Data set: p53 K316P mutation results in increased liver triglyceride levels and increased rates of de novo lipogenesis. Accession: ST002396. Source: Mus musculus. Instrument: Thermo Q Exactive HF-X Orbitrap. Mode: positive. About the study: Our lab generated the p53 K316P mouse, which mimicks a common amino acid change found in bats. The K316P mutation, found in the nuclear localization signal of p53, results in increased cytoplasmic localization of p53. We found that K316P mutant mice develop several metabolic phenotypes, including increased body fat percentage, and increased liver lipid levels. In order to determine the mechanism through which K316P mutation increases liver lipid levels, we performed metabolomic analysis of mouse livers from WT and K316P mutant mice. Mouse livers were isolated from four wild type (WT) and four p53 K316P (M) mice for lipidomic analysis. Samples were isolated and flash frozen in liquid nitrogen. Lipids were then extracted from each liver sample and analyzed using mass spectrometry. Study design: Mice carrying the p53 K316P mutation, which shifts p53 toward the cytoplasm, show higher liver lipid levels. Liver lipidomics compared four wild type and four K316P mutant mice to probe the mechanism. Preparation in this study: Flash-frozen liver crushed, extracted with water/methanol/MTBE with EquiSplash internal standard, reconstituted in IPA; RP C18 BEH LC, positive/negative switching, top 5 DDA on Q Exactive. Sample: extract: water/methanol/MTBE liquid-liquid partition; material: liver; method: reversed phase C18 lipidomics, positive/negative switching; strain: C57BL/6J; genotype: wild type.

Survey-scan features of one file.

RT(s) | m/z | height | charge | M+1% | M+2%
503 | 816.5529 | 4.9e6 | 1 | 51 | 16
503 | 832.5130 | 3.2e6 | 1 | 50 | 24
503 | 808.4878 | 2.3e6 | 1 | 43 | -
503 | 560.5035 | 2.2e6 | 1 | 39 | -
503 | 824.5784 | 1.4e6 | - | - | -
503 | 916.7559 | 1.3e6 | 1 | 46 | -
503 | 648.5059 | 1.2e6 | - | - | -
503 | 914.7388 | 1.0e6 | 1 | 47 | -
503 | 365.1056 | 9.5e5 | - | - | -
503 | 855.5005 | 8.6e5 | - | - | -
503 | 854.4968 | 8.3e5 | - | - | -
503 | 848.5806 | 6.9e5 | - | - | -
503 | 759.5725 | 5.7e5 | - | - | -
503 | 1213.8824 | 5.4e5 | - | - | -
503 | 846.5630 | 4.7e5 | - | - | -
503 | 689.4932 | 4.6e5 | - | - | -
503 | 517.4293 | 4.0e5 | - | - | -
505 | 767.4609 | 2.2e6 | - | - | -
505 | 521.3814 | 2.1e6 | 1 | 41 | -
505 | 1608.1028 | 1.5e6 | 1 | 129 | -
505 | 702.5057 | 1.1e6 | - | - | -
505 | 801.5832 | 1.1e6 | - | - | -
505 | 905.5165 | 9.7e5 | - | - | -
505 | 1186.8469 | 9.0e5 | - | - | -
505 | 884.4925 | 7.3e5 | - | - | -
505 | 810.5611 | 6.5e5 | - | - | -
505 | 537.3555 | 6.0e5 | 1 | 45 | -
505 | 912.5149 | 6.0e5 | - | - | -
505 | 869.5269 | 5.6e5 | - | - | -
505 | 625.5124 | 5.2e5 | - | - | -
505 | 883.5301 | 5.1e5 | - | - | -
505 | 741.6305 | 4.9e5 | - | - | -
505 | 547.4725 | 4.6e5 | - | - | -
505 | 850.2517 | 4.3e5 | - | - | -
505 | 269.2669 | 3.8e5 | - | - | -
506 | 904.4786 | 6.7e5 | - | - | -
508 | 790.5376 | 1.1e6 | - | - | -
508 | 553.3893 | 4.8e5 | - | - | -
509 | 602.5109 | 6.0e6 | 1 | 36 | -
509 | 528.4986 | 1.3e6 | - | - | -
510 | 728.5221 | 1.1e7 | 1 | 43 | 11
510 | 736.4898 | 4.2e6 | 1 | 44 | -
510 | 595.4715 | 2.8e6 | 1 | 43 | -
510 | 750.5047 | 1.5e6 | - | - | -
512 | 800.5199 | 2.0e7 | 1 | 49 | -
512 | 608.4645 | 1.4e7 | 1 | 35 | -
512 | 776.5191 | 1.3e7 | 1 | 37 | -
512 | 772.5490 | 6.9e6 | 1 | 49 | 14
512 | 822.5646 | 2.9e6 | - | - | -
512 | 836.5222 | 2.5e6 | 1 | 61 | -
512 | 850.5952 | 2.4e6 | 1 | 60 | -
512 | 716.5216 | 1.8e6 | - | - | -
512 | 588.4962 | 1.2e6 | - | - | -
513 | 892.5248 | 1.4e7 | 1 | 61 | 26
513 | 599.5031 | 9.3e6 | - | - | -
513 | 1632.0950 | 7.0e6 | 1 | 86 | -
513 | 1708.1348 | 6.8e6 | 1 | 106 | 56
513 | 1534.0858 | 6.6e6 | 1 | 103 | 62
513 | 743.4624 | 4.7e6 | 1 | 52 | -
513 | 1656.0987 | 4.4e6 | 1 | 98 | -
513 | 816.4945 | 4.2e6 | - | - | -
513 | 573.4875 | 3.0e6 | 1 | 51 | -
513 | 1580.0646 | 2.2e6 | - | - | -
513 | 1202.8619 | 1.5e6 | - | - | -
513 | 548.5040 | 1.5e6 | - | - | -
513 | 284.3311 | 9.5e5 | - | - | -
513 | 717.4444 | 9.3e5 | - | - | -
515 | 1634.1163 | 2.8e7 | 1 | 104 | 62
515 | 1658.1155 | 2.3e7 | 1 | 95 | 48
515 | 818.5094 | 1.9e7 | 1 | 63 | 23
515 | 1558.0849 | 1.6e7 | 1 | 84 | -
515 | 1582.0841 | 1.0e7 | 1 | 126 | -
515 | 786.5597 | 1.7e6 | - | - | -
515 | 808.5132 | 1.7e6 | - | - | -
515 | 860.4940 | 9.2e5 | - | - | -
515 | 564.6082 | 8.6e5 | - | - | -
516 | 880.5836 | 1.1e7 | 1 | 62 | 15
516 | 1606.0836 | 9.6e6 | 1 | 103 | -
516 | 361.2737 | 2.1e6 | - | - | -
516 | 810.5632 | 1.9e6 | - | - | -
516 | 1624.0648 | 1.6e6 | - | - | -
518 | 1630.0842 | 8.7e6 | 1 | 100 | -
518 | 767.4607 | 6.6e6 | 1 | 64 | -
518 | 808.5656 | 6.5e6 | - | - | -
518 | 911.5104 | 2.7e6 | 1 | 52 | -
518 | 895.5269 | 2.0e6 | - | - | -
518 | 1201.8657 | 1.4e6 | - | - | -
518 | 343.2955 | 1.4e6 | - | - | -
518 | 963.5227 | 1.3e6 | - | - | -
518 | 765.5221 | 8.4e5 | - | - | -
519 | 762.5060 | 2.3e7 | - | - | -
519 | 793.5571 | 7.3e6 | 1 | 22 | -
519 | 429.3725 | 1.8e6 | - | - | -
519 | 712.4905 | 1.6e6 | - | - | -
519 | 296.2946 | 1.2e6 | - | - | -
520 | 766.5375 | 6.7e6 | 1 | 50 | -
520 | 340.3573 | 1.5e6 | - | - | -
523 | 569.3630 | 2.5e7 | 1 | 30 | -
523 | 1083.7896 | 1.5e7 | - | - | -
523 | 602.5113 | 1.4e7 | 1 | 48 | -
523 | 632.5279 | 1.0e7 | 1 | 36 | -
523 | 618.5120 | 9.9e6 | 1 | 36 | -
523 | 575.4447 | 3.8e6 | - | - | -
523 | 345.2089 | 3.8e6 | - | - | -
523 | 795.5157 | 3.4e6 | - | - | -
523 | 534.4061 | 2.6e6 | - | - | -
524 | 562.5189 | 1.1e7 | - | - | -
524 | 339.2890 | 5.8e6 | 1 | 35 | -
524 | 337.2732 | 4.8e6 | - | - | -
524 | 678.5066 | 2.4e6 | - | - | -
524 | 590.4819 | 1.7e6 | - | - | -
524 | 851.5982 | 1.2e6 | - | - | -
524 | 516.4257 | 1.1e6 | - | - | -
526 | 242.2842 | 2.6e7 | - | - | -
526 | 1634.1155 | 1.9e7 | 1 | 95 | 79
526 | 585.3579 | 1.0e7 | 1 | 38 | -
526 | 920.5378 | 3.7e6 | - | - | -
526 | 1626.0778 | 2.5e6 | - | - | -
526 | 937.5306 | 2.2e6 | 1 | 73 | -
526 | 836.5787 | 2.1e6 | - | - | -
526 | 834.5081 | 1.9e6 | - | - | -
527 | 564.4289 | 2.5e7 | 1 | 32 | -
527 | 812.5214 | 2.2e7 | 1 | 49 | -
527 | 1682.1152 | 1.2e7 | 1 | 99 | 67
527 | 675.5431 | 1.0e7 | 1 | 36 | -
527 | 793.4767 | 8.9e6 | 1 | 49 | -
527 | 671.5039 | 8.8e6 | 1 | 39 | -
527 | 547.4020 | 8.2e6 | 1 | 40 | -
527 | 736.4912 | 5.8e6 | 1 | 41 | -
527 | 826.5960 | 5.3e6 | 1 | 56 | -
527 | 1642.0847 | 2.9e6 | 1 | 145 | -
527 | 879.7421 | 2.8e6 | - | - | -
527 | 900.5596 | 2.5e6 | - | - | -
529 | 738.5068 | 2.5e7 | 1 | 41 | 14
529 | 704.5217 | 2.0e7 | 1 | 48 | 15
529 | 776.5200 | 1.6e7 | 1 | 55 | -
529 | 597.4875 | 1.3e7 | 1 | 47 | -
529 | 624.5069 | 9.9e6 | - | - | -
529 | 1614.0432 | 9.2e6 | 1 | 122 | 46
529 | 595.4725 | 3.3e6 | - | - | -
529 | 1372.7960 | 2.2e6 | - | - | -
529 | 760.4863 | 2.1e6 | - | - | -
529 | 905.5160 | 1.9e6 | - | - | -
530 | 1592.0694 | 2.4e7 | 1 | 101 | 48
530 | 1516.0378 | 4.1e6 | - | - | -
530 | 728.5233 | 4.0e6 | - | - | -
530 | 218.6901 | 3.7e6 | - | - | -
530 | 792.4938 | 3.4e6 | - | - | -
530 | 1598.1142 | 2.8e6 | - | - | -
530 | 822.5620 | 2.4e6 | - | - | -
531 | 784.4878 | 2.4e7 | 1 | 48 | 12
531 | 1524.0059 | 2.0e7 | 1 | 107 | 50
531 | 1534.0848 | 1.6e7 | 1 | 100 | -
531 | 1632.1016 | 5.7e6 | 1 | 116 | -
531 | 1545.9858 | 4.5e6 | 1 | 90 | -
531 | 800.4608 | 4.3e6 | 1 | 48 | -
531 | 1590.0470 | 3.4e6 | - | - | -
531 | 906.6003 | 2.3e6 | - | - | -
531 | 1557.0726 | 1.9e6 | - | - | -
531 | 1589.0326 | 1.7e6 | - | - | -
531 | 1625.0731 | 1.3e6 | - | - | -
533 | 1542.0545 | 2.8e7 | 1 | 95 | 42
533 | 1564.0239 | 9.3e6 | 1 | 119 | -
533 | 681.4723 | 3.3e6 | - | - | -
533 | 1184.8405 | 3.2e6 | - | - | -
533 | 1587.0217 | 2.6e6 | - | - | -
533 | 1485.0694 | 1.9e6 | - | - | -
533 | 355.2838 | 1.7e6 | - | - | -
533 | 1599.5697 | 1.6e6 | 2 | 133 | -
534 | 1582.0836 | 1.5e7 | 1 | 89 | -
534 | 743.4619 | 1.0e7 | 1 | 40 | -
534 | 723.5420 | 6.2e6 | 1 | 41 | -
534 | 1606.0839 | 4.1e6 | 1 | 121 | -
534 | 880.5826 | 3.7e6 | 1 | 48 | -
534 | 790.5748 | 2.7e6 | - | - | -
534 | 786.5603 | 1.9e6 | - | - | -
535 | 774.5652 | 1.2e7 | 1 | 51 | 15
535 | 842.5108 | 6.9e6 | 1 | 66 | -
535 | 816.5524 | 2.4e6 | - | - | -
535 | 887.5158 | 1.5e6 | - | - | -
537 | 1510.0851 | 2.2e7 | 1 | 98 | -
537 | 878.5649 | 7.8e6 | 1 | 69 | -
537 | 1194.8167 | 6.4e6 | 1 | 95 | -
537 | 1533.0751 | 3.5e6 | - | - | -
537 | 798.5635 | 3.1e6 | - | - | -
537 | 1185.8430 | 2.2e6 | - | - | -
537 | 1493.0374 | 1.5e6 | - | - | -
538 | 742.5377 | 1.4e7 | 1 | 45 | -
538 | 602.5118 | 8.9e6 | - | - | -
538 | 768.4936 | 8.0e6 | - | - | -
538 | 814.5344 | 7.7e6 | - | - | -
538 | 693.4444 | 2.9e6 | - | - | -
538 | 800.5783 | 2.2e6 | - | - | -
539 | 562.5189 | 2.6e7 | 1 | 34 | -
539 | 844.5243 | 1.7e7 | 1 | 54 | -
539 | 1460.0703 | 1.1e7 | 1 | 86 | -
539 | 1568.0658 | 7.1e6 | 1 | 75 | -
539 | 811.5090 | 5.9e6 | - | - | -
539 | 1558.0799 | 5.8e6 | 1 | 67 | -
539 | 1572.1011 | 4.4e6 | 1 | 99 | -
